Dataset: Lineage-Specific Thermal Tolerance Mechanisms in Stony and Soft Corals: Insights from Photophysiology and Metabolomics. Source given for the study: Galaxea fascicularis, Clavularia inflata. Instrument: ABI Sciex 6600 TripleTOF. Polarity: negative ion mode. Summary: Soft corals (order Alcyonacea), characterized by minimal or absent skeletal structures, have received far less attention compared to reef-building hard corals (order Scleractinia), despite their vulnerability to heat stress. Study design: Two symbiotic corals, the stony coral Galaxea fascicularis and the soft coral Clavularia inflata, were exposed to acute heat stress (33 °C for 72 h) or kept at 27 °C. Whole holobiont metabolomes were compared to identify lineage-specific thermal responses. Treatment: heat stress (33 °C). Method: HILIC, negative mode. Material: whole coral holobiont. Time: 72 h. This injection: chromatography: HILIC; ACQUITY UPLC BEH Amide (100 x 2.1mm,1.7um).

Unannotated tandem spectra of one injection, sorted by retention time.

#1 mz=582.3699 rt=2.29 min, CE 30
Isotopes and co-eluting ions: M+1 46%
+++ over 20%:
508.337 / 283.267

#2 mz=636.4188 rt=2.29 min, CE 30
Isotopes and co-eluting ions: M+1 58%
+++ over 20%:
636.417 / 199.134 / 618.410
++ 5 to 20%:
189.105 / 436.271 / 375.227

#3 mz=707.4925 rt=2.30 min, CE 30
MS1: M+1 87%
+++ over 20%:
707.502 / 303.229
++ 5 to 20%:
377.261 / 395.258
+ up to 5%:
421.277 / 403.253 / 405.274

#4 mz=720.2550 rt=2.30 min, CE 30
+++ over 20%:
301.217 / 436.281
++ 5 to 20%:
257.227
+ up to 5%:
418.271

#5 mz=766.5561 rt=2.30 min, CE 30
+++ over 20%:
766.548 / 720.499
++ 5 to 20%:
301.217 / 303.232
+ up to 5%:
436.276 / 480.335 / 257.229 / 331.260 / 321.235 / 720.451 / 257.218

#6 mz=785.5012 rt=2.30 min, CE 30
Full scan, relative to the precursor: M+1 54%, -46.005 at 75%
+++ over 20%:
722.511
++ 5 to 20%:
303.233 / 785.499 / 328.238 / 766.534
+ up to 5%:
722.566 / 534.303 / 141.015 / 723.497 / 723.542

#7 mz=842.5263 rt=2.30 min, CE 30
+++ over 20%:
768.553
++ 5 to 20%:
781.589 / 792.561
+ up to 5%:
792.537 / 305.249 / 722.476 / 790.541 / 782.589 / 765.519 / 695.472 / 277.217 / 783.514 / 754.555 / 780.552 / 255.232 / 790.507 / 767.546 / 766.110 / 766.553 / 767.568 / 283.269 / 842.535 / 810.568

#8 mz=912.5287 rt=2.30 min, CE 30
+++ over 20%:
720.492 / 723.514
++ 5 to 20%:
721.491 / 752.564 / 722.500 / 768.548 / 301.219
+ up to 5%:
720.531 / 780.553 / 721.524 / 752.545

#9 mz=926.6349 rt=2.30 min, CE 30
+++ over 20%:
748.530 / 752.540 / 746.528 / 926.641 / 720.512 / 752.587
++ 5 to 20%:
746.490 / 141.054 / 852.599 / 746.555 / 159.024 / 852.662

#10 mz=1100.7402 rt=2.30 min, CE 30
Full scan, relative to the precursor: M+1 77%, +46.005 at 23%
+++ over 20%:
722.511 / 752.548 / 722.473

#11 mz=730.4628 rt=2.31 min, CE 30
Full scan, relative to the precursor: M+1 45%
+++ over 20%:
722.514 / 730.462
++ 5 to 20%:
303.236
+ up to 5%:
436.278 / 301.219 / 302.216

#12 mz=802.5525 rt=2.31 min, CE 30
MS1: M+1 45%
+++ over 20%:
752.558 / 728.556 / 802.563 / 750.548
++ 5 to 20%:
784.553
+ up to 5%:
303.229 / 720.506 / 740.560 / 794.556 / 466.333 / 301.214 / 279.229 / 720.486 / 727.557 / 728.505 / 681.504
